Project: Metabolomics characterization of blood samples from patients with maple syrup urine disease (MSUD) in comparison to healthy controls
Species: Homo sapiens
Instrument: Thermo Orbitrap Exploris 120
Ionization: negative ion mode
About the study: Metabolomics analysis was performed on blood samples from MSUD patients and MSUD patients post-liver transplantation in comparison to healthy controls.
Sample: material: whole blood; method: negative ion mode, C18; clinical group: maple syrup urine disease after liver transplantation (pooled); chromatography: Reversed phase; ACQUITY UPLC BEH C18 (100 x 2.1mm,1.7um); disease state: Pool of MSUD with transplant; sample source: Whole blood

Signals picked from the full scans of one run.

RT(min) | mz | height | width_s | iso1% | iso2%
0.23 | 147.9588 | 1.8e5 | 2 | - | -
0.25 | 80.9168 | 7.1e5 | 3 | - | -
0.25 | 66.0098 | 1.6e5 | 10 | - | -
0.26 | 174.9547 | 2.8e5 | 2 | - | -
0.26 | 202.9874 | 1.3e5 | 8 | 10 | -
0.26 | 144.9235 | 8.7e4 | 12 | - | -
0.26 | 78.9189 | 6.6e5 | 3 | - | -
0.27 | 118.0159 | 6.9e4 | 4 | - | -
0.27 | 160.9355 | 5.9e5 | 2 | - | -
0.28 | 191.9838 | 8.7e4 | 19 | - | -
0.29 | 117.9287 | 3.2e5 | 5 | - | -
0.29 | 89.0244 | 3.2e5 | 6 | - | -
0.29 | 127.0013 | 1.9e5 | 6 | - | -
0.31 | 160.9355 | 6.2e5 | 3 | - | -
0.31 | 120.0316 | 3.3e5 | 1 | - | -
0.31 | 127.0013 | 1.6e5 | 1 | - | -
0.31 | 145.9650 | 5.8e4 | 2 | - | -
0.32 | 174.9547 | 2.9e5 | 4 | - | -
0.32 | 147.9588 | 1.7e5 | 6 | - | -
0.33 | 118.0159 | 8.0e4 | 4 | - | -
0.33 | 78.9189 | 6.6e5 | 4 | - | -
0.33 | 80.9168 | 6.6e5 | 4 | - | -
0.33 | 120.0316 | 3.3e5 | 2 | - | -
0.33 | 166.9937 | 1.3e5 | 5 | - | -
0.34 | 220.9602 | 3.3e5 | 9 | - | -
0.34 | 141.0169 | 6.6e5 | 12 | - | -
0.35 | 161.0456 | 1.2e5 | 13 | - | -
0.36 | 174.9547 | 2.8e5 | 2 | - | -
0.36 | 191.9838 | 8.1e4 | 2 | - | -
0.36 | 235.9665 | 6.5e4 | 8 | - | -
0.36 | 158.9394 | 5.8e5 | 2 | - | -
0.37 | 120.0316 | 3.3e5 | 3 | - | -
0.37 | 220.9602 | 3.2e5 | 4 | - | -
0.38 | 174.9547 | 2.9e5 | 4 | - | -
0.39 | 160.9355 | 5.9e5 | 5 | - | -
0.39 | 202.9874 | 1.3e5 | 3 | - | -
0.41 | 118.9269 | 8.7e4 | 3 | - | -
0.41 | 497.8315 | 5.4e4 | 1 | - | -
0.41 | 78.9189 | 7.0e5 | 4 | - | -
0.41 | 217.8539 | 6.2e5 | 2 | 7 | -
0.41 | 321.8697 | 5.8e5 | 1 | - | -
0.41 | 214.8593 | 2.7e5 | 2 | - | -
0.41 | 381.8906 | 2.4e5 | 1 | - | -
0.41 | 194.9059 | 1.5e5 | 1 | - | -
0.41 | 218.8520 | 1.5e5 | 2 | - | -
0.41 | 395.9061 | 1.4e5 | 1 | - | -
0.41 | 587.8291 | 1.3e5 | 1 | 30 | -
0.41 | 316.7790 | 1.2e5 | 1 | - | -
0.41 | 586.8311 | 9.0e4 | 2 | - | -
0.41 | 118.0159 | 7.7e4 | 5 | - | -
0.42 | 419.9877 | 6.1e5 | 1 | 16 | -
0.42 | 141.0169 | 5.3e5 | 3 | - | -
0.42 | 446.7921 | 2.9e5 | 1 | - | -
0.42 | 202.9874 | 2.8e5 | 1 | - | -
0.42 | 147.9588 | 2.0e5 | 8 | - | -
0.42 | 420.9035 | 1.3e5 | 1 | - | -
0.42 | 111.0085 | 1.2e5 | 2 | - | -
0.42 | 661.8659 | 1.0e5 | 1 | - | -
0.42 | 293.4109 | 8.8e4 | 1 | - | -
0.42 | 552.8935 | 5.3e4 | 2 | - | -
0.42 | 302.0519 | 6.1e5 | 2 | 13 | -
0.42 | 320.8718 | 5.1e5 | 2 | 5 | 41
0.42 | 380.8929 | 4.0e5 | 2 | - | -
0.42 | 586.0218 | 3.7e5 | 2 | - | -
0.42 | 394.9086 | 2.5e5 | 2 | - | -
0.42 | 235.9791 | 2.3e5 | 2 | - | -
0.42 | 382.8883 | 1.7e5 | 2 | - | -
0.42 | 344.8722 | 1.6e5 | 1 | - | -
0.42 | 143.9156 | 1.2e5 | 2 | - | -
0.42 | 91.2198 | 8.7e4 | 1 | - | -
0.42 | 396.9039 | 8.4e4 | 1 | - | -
0.42 | 436.9197 | 8.2e4 | 1 | - | -
0.42 | 283.9254 | 5.0e4 | 1 | - | -
0.42 | 159.9393 | 4.1e5 | 2 | 16 | -
0.42 | 173.0091 | 4.0e5 | 1 | - | -
0.42 | 117.9287 | 3.7e5 | 3 | - | -
0.42 | 344.9184 | 2.5e5 | 2 | - | -
0.42 | 226.9963 | 1.9e5 | 2 | - | -
0.42 | 326.9215 | 1.5e5 | 2 | - | -
0.42 | 178.8846 | 1.4e5 | 3 | - | -
0.42 | 463.9416 | 1.3e5 | 1 | - | -
0.42 | 328.8564 | 9.7e4 | 1 | - | -
0.42 | 114.9493 | 8.3e4 | 2 | - | -
0.42 | 506.0552 | 7.5e4 | 1 | - | -
0.42 | 329.9305 | 7.1e4 | 1 | 62 | -
0.42 | 331.0348 | 6.8e4 | 2 | - | -
0.42 | 796.8711 | 6.4e4 | 1 | - | -
0.42 | 242.8558 | 6.0e4 | 1 | - | -
0.42 | 240.0514 | 5.1e4 | 1 | - | -
0.43 | 111.0088 | 6.7e5 | 2 | 5 | -
0.43 | 557.0428 | 5.6e5 | 2 | 16 | -
0.43 | 450.9450 | 5.0e5 | 1 | - | -
0.43 | 286.9340 | 4.2e5 | 2 | - | -
0.43 | 368.9993 | 4.1e5 | 2 | - | -
0.43 | 176.9358 | 3.6e5 | 3 | - | -
0.43 | 246.9415 | 3.6e5 | 2 | - | -
0.43 | 120.0316 | 3.6e5 | 4 | - | -
0.43 | 78.9582 | 3.5e5 | 2 | - | -
0.43 | 184.9548 | 2.9e5 | 1 | - | -
0.43 | 432.9345 | 2.8e5 | 1 | - | -
